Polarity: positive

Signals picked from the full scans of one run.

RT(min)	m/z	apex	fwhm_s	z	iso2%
4.28	340.163	6.9e1	4	-	-
4.30	449.107	6.2e1	3	-	-
4.35	237.193	7.8e1	4	-	-
4.35	182.974	2.9e1	4	-	-
4.35	575.178	6.4e1	4	-	-
4.36	741.225	6.7e1	5	1	-
4.37	520.325	3.1e1	3	-	-
4.39	315.137	2.9e1	3	-	-
4.40	443.297	1.1e2	4	-	-
4.41	141.960	8.5e1	26	-	-
4.45	535.997	7.5e1	4	-	-
4.45	455.038	7.0e1	2	-	-
4.45	538.005	3.5e1	3	-	-
4.46	240.070	8.6e1	3	-	-
4.46	118.034	6.5e1	4	-	-
4.46	452.036	6.5e1	4	-	-
4.46	177.049	3.6e1	3	-	-
4.46	205.043	6.9e1	3	-	-
4.46	421.020	6.1e1	4	-	-
4.46	534.997	3.9e1	5	-	-
4.46	877.202	3.6e1	3	-	-
4.46	441.183	3.3e1	3	-	-
4.47	130.066	1.2e2	3	-	-
4.53	564.358	3.1e1	3	-	-
4.55	440.115	1.2e2	3	-	-
4.55	165.130	5.8e1	4	-	-
4.55	208.144	3.3e1	3	-	-
4.55	411.156	3.0e1	3	-	-
4.56	225.150	9.5e1	4	-	-
4.57	189.126	3.5e1	5	-	-
4.60	674.120	6.5e1	4	1	-
4.61	528.058	9.5e1	4	-	-
4.61	632.089	9.4e1	4	-	-
4.61	569.096	3.2e1	5	-	-
4.62	102.014	4.6e1	29	-	-
4.63	128.952	8.9e1	49	-	-
4.63	172.133	3.0e1	6	-	-
4.64	111.987	3.2e1	7	-	-
4.65	503.192	8.4e1	3	1	-
4.66	311.127	3.1e1	2	-	-
4.67	658.217	3.7e1	8	-	-
4.68	219.103	5.3e1	3	-	-
4.69	128.954	7.5e1	5	-	-
4.71	783.315	3.9e1	4	1	-
4.73	374.147	3.3e1	4	-	-
4.77	343.121	3.4e1	4	-	-
4.79	441.137	8.5e1	4	-	-
4.79	325.110	5.2e1	6	-	-
4.80	355.120	5.1e1	7	-	-
4.80	154.990	4.7e1	41	-	-
4.80	188.110	3.1e1	3	-	-
4.83	186.958	7.8e1	72	-	-
4.84	128.951	7.6e1	15	-	-
4.87	102.012	3.0e1	6	-	-
4.88	229.975	7.1e1	8	-	-
4.89	619.076	7.6e1	3	-	-
4.89	1414.251	7.6e1	3	-	-
4.89	1385.297	7.5e1	3	1	-
4.89	413.017	7.3e1	5	-	-
4.89	680.159	7.1e1	4	-	-
4.89	1059.168	6.8e1	4	1	-
4.89	987.216	6.0e1	4	1	35
4.89	739.094	5.2e1	4	-	-
4.89	757.177	4.6e1	4	1	-
4.89	1080.168	4.1e1	3	-	-
4.89	1048.212	3.2e1	4	-	-
4.90	207.480	1.2e2	3	-	-
4.90	633.110	9.9e1	3	1	-
4.90	679.151	9.8e1	4	-	-
4.90	681.167	9.4e1	3	-	-
4.90	209.073	8.9e1	5	-	-
4.90	412.015	7.7e1	5	-	-
4.90	1073.169	6.2e1	3	-	-
4.90	355.064	5.0e1	5	-	-
4.90	503.125	4.7e1	3	-	-
4.90	440.008	4.5e1	5	1	-
4.90	665.132	4.1e1	4	-	-
4.90	331.122	3.6e1	6	-	-
4.90	1043.198	3.5e1	4	-	-
4.90	1419.248	3.3e1	3	-	-
4.90	499.075	2.9e1	4	-	-
4.90	517.135	1.0e2	7	1	-
4.90	351.013	6.7e1	7	-	-
4.90	179.071	6.0e1	3	-	-
4.90	369.102	4.5e1	4	-	-
4.90	663.117	4.3e1	4	-	-
4.90	396.021	3.9e1	5	-	-
4.90	812.142	2.9e1	4	-	-
4.91	513.096	8.2e1	3	-	-
4.91	469.184	4.9e1	5	-	-
4.91	147.043	4.6e1	3	-	-
4.91	545.134	4.2e1	4	-	-
4.91	176.044	4.2e1	4	-	-
4.92	450.197	1.1e2	5	1	-
4.93	457.112	7.0e1	5	-	-
4.93	473.076	3.3e1	4	-	-
4.94	240.101	5.1e1	4	-	-
4.95	128.954	5.9e1	4	-	-
4.95	561.166	5.2e1	4	-	-
4.96	561.155	6.1e1	4	-	-
